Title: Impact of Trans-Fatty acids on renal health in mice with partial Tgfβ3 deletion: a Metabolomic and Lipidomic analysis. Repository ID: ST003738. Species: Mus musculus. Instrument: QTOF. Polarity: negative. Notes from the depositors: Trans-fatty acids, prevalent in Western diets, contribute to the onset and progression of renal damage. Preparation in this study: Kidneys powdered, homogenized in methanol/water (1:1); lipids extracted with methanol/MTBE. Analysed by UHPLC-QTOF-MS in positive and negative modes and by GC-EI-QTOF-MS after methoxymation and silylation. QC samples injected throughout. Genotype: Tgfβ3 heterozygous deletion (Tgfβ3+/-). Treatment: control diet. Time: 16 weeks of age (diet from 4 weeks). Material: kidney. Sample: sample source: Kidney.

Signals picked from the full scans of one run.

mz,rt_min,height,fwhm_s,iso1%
508.212,3.88,1.5e3,8,-
484.212,3.88,1.3e3,7,-
387.212,3.88,1.1e3,10,-
446.156,3.88,1.0e3,11,-
558.160,3.88,9.3e2,8,-
888.937,3.88,9.0e2,310,-
429.107,3.88,8.9e2,9,-
534.157,3.88,8.8e2,10,-
425.164,3.90,3.5e3,10,31
618.216,3.90,1.8e3,10,57
347.220,3.90,1.8e3,8,-
442.165,3.90,1.3e3,10,-
492.175,3.90,1.2e3,12,-
405.173,3.90,1.2e3,8,-
460.131,3.90,1.1e3,8,-
517.152,3.90,9.2e2,9,-
441.208,3.92,3.1e3,9,32
415.135,3.92,1.2e3,10,-
505.201,3.92,1.1e3,8,-
552.367,3.92,1.1e3,18,-
451.166,3.92,1.0e3,10,-
544.196,3.92,1.0e3,7,-
620.331,3.97,1.3e3,18,43
713.284,4.00,1.4e3,11,52
636.350,4.02,3.0e3,17,32
614.269,4.03,1.8e3,23,-
407.257,4.05,9.1e2,19,-
311.962,4.05,8.8e2,151,-
385.982,4.07,3.6e3,479,-
568.264,4.07,8.9e2,29,-
608.253,4.08,1.5e3,28,-
152.996,4.10,2.6e3,34,-
691.205,4.12,1.2e3,28,-
221.974,4.12,8.8e2,20,-
331.028,4.13,1.2e3,24,-
459.005,4.15,2.9e3,482,-
506.326,4.17,1.7e3,11,35
402.976,4.17,9.5e2,26,-
409.272,4.18,2.1e3,22,23
477.067,4.18,1.1e3,181,-
